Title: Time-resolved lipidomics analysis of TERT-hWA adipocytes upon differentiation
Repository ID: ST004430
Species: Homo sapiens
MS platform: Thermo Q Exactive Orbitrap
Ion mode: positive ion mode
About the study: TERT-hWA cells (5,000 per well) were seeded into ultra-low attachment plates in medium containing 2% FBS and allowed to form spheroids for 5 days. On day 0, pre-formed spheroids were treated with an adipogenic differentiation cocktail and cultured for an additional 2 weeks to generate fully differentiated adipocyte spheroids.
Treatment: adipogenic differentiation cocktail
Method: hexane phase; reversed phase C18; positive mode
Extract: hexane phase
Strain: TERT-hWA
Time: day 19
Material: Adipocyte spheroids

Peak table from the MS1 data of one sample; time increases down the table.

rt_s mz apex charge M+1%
1402 368.2648 5.0e4 - -
1402 356.3891 4.3e4 - -
1402 278.2695 4.0e4 - -
1405 818.7819 5.9e4 - -
1405 349.2369 4.3e4 - -
1405 297.1692 4.2e4 - -
1405 507.8600 4.0e4 - -
1407 490.8700 1.6e5 - -
1407 352.2342 5.2e4 - -
1407 371.8851 4.8e4 - -
1407 277.1783 4.4e4 - -
1407 316.2122 4.2e4 - -
1410 560.5217 6.2e4 - -
1410 274.1650 4.8e4 - -
1410 909.7891 3.9e4 - -
1413 927.7789 9.7e4 - -
1413 531.4780 4.3e4 - -
1421 271.0332 6.0e4 - -
1427 986.9128 1.4e5 1 64
1427 991.8682 8.7e4 - -
1427 304.1758 5.4e4 - -
1427 434.7809 3.8e4 - -
1432 880.8333 1.9e5 1 61
1432 885.7895 1.5e5 1 44
1432 368.2920 4.7e4 - -
1432 363.3110 4.3e4 - -
1432 311.1843 4.3e4 - -
1432 832.2419 4.0e4 - -
1435 666.6880 4.7e4 - -
1435 322.2228 4.1e4 - -
1435 385.2924 4.0e4 - -
1438 336.5682 5.9e4 - -
1438 585.3762 4.2e4 - -
1440 981.8251 8.9e4 - -
1440 571.4359 5.4e4 - -
1440 773.2759 5.2e4 - -
1440 372.1364 4.2e4 - -
1440 287.1473 3.7e4 - -
1443 606.7879 5.5e4 - -
1446 320.2436 4.1e4 - -
1448 283.1756 5.6e4 - -
1448 284.2223 4.5e4 - -
1448 330.2641 4.2e4 - -
1448 283.1157 3.8e4 - -
1451 507.8599 4.3e4 - -
1454 463.1315 4.4e4 - -
1456 570.4374 2.4e5 - -
1456 588.5531 6.3e4 - -
1456 271.1895 4.9e4 - -
1456 309.1678 4.5e4 - -
1459 317.1153 1.6e5 - -
1459 752.7916 6.5e4 - -
1459 604.7908 5.9e4 - -
1459 365.9195 4.6e4 - -
1459 305.2455 3.9e4 - -
1462 371.8850 5.5e4 - -
1462 454.2935 5.4e4 - -
1462 378.2128 4.6e4 - -
1462 310.2004 4.5e4 - -
1462 317.1942 4.5e4 - -
1464 939.8364 2.8e5 1 59
1464 385.2922 5.8e4 - -
1464 355.2894 4.7e4 - -
1464 334.1864 4.7e4 - -
1464 317.1361 4.3e4 - -
1464 326.3422 4.0e4 - -
1467 385.1543 5.8e4 - -
1467 304.3003 5.2e4 - -
1467 666.6883 3.6e4 - -
1470 316.2122 5.1e4 - -
1472 670.8385 4.8e4 - -
1472 777.8136 4.5e4 - -
1472 276.2175 4.5e4 - -
1472 300.2537 3.5e4 - -
1475 258.1704 4.9e4 - -
1475 330.1702 4.3e4 - -
1478 379.2530 4.1e4 - -
1480 256.0796 4.8e4 - -
1480 672.7783 4.7e4 - -
1480 567.8925 4.1e4 - -
1480 330.2641 4.0e4 - -
1483 327.1785 4.7e4 - -
1483 287.1473 4.4e4 - -
1483 406.7863 4.4e4 - -
1483 310.9133 4.2e4 - -
1485 908.8654 5.8e4 - -
1485 356.3891 4.4e4 - -
1485 674.7754 3.9e4 - -
1488 988.9282 9.1e4 1 71
1488 993.8838 8.6e4 - -
1488 832.2425 5.0e4 - -
1488 762.8212 4.8e4 - -
1491 504.8486 6.6e4 - -
1491 538.8005 5.9e4 - -
1493 507.8601 5.0e4 - -
1493 288.2537 3.7e4 - -
1496 283.1156 4.6e4 - -
1496 307.1894 4.2e4 - -
1496 317.1944 4.0e4 - -
1502 295.1158 3.9e4 - -
1502 470.3337 3.8e4 - -
1504 420.9688 6.4e4 - -
1504 818.7817 5.1e4 - -
1507 323.1471 4.8e4 - -
1507 304.1759 3.9e4 - -
1510 702.5374 5.1e4 - -
1510 432.2813 4.7e4 - -
1512 585.3765 4.6e4 - -
1512 615.5808 4.6e4 - -
1512 311.1844 4.5e4 - -
1512 409.9183 4.1e4 - -
1515 962.9126 1.6e5 1 67
1515 967.8681 1.3e5 1 59
1515 478.9275 4.3e4 - -
1518 434.7808 5.7e4 - -
1518 369.2977 4.9e4 - -
1520 631.8098 5.5e4 - -
1520 256.0796 4.7e4 - -
1520 774.2743 4.1e4 - -
1523 281.2110 4.2e4 - -
1523 311.2947 4.0e4 - -
1526 638.6570 6.4e4 - -
1526 520.4376 4.7e4 - -
1526 553.1986 4.3e4 - -
1526 357.9193 4.0e4 - -
1528 283.1756 5.3e4 - -
1528 300.2537 4.0e4 - -
1528 297.2792 3.9e4 - -
1531 422.2904 5.0e4 - -
1531 310.9133 4.3e4 - -
1531 284.2223 4.0e4 - -
1534 355.2820 5.6e4 - -
1534 305.1724 5.1e4 - -
1534 341.2670 4.5e4 - -
1534 356.3891 4.0e4 - -
1536 363.3109 4.1e4 - -
1539 297.1314 5.2e4 - -
1539 541.4512 5.2e4 - -
1539 415.3168 4.2e4 - -
1542 751.5625 5.1e4 - -
1542 274.1886 4.2e4 - -
1542 896.7990 4.1e4 - -
1542 277.2159 3.8e4 - -
1544 291.1938 5.1e4 - -
1544 317.1360 4.1e4 - -
1547 330.1702 5.4e4 - -
1547 666.6882 4.9e4 - -
1547 305.2454 4.2e4 - -
1550 612.8796 7.0e4 - -
1550 568.3256 5.3e4 - -
1550 520.4373 4.5e4 - -
1550 702.5367 4.4e4 - -
1550 823.7587 4.0e4 - -
1550 672.7779 3.6e4 - -
1550 585.3763 3.6e4 - -
1552 680.8672 4.8e4 - -
1552 330.2641 4.5e4 - -
1555 309.1677 4.9e4 - -
1555 485.3596 4.2e4 - -
1558 286.2017 4.9e4 - -
1560 513.3716 7.7e4 - -
1560 308.2072 5.0e4 - -
1560 310.2008 4.5e4 - -
1560 388.8596 4.2e4 - -
1560 307.2248 3.8e4 - -
1563 281.1364 4.6e4 - -
1566 602.8507 7.9e4 - -
1568 311.2204 5.4e4 - -
1568 260.1496 5.3e4 - -
1568 304.3002 5.0e4 - -
1568 701.2568 4.9e4 - -
1568 379.2528 3.9e4 - -
1571 604.7904 4.8e4 - -
1571 274.1887 4.5e4 - -
1571 328.2486 4.2e4 - -
1574 761.2214 3.8e4 - -
1576 297.1687 4.6e4 - -
1576 507.8599 3.7e4 - -
1579 271.1893 4.7e4 - -
1579 297.2792 4.6e4 - -
1579 280.1756 4.0e4 - -
1582 409.9179 4.2e4 - -
1584 536.8037 6.8e4 - -
1584 256.0794 4.3e4 - -
1587 385.1543 6.4e4 - -
1587 670.8380 5.4e4 - -
1587 585.3760 4.5e4 - -
1589 538.1450 4.5e4 - -
1592 341.9301 5.0e4 - -
1592 415.3167 4.0e4 - -
1595 402.3583 4.8e4 - -
1595 601.4721 3.6e4 - -
1597 680.8671 4.6e4 - -
1600 758.2226 1.6e5 - -
1600 258.2068 4.2e4 - -
1603 372.3197 1.5e5 - -
1605 554.1767 9.5e4 - -
1605 772.2746 8.2e4 - -
1608 698.2559 2.3e5 - -
1608 459.3028 1.9e5 - -
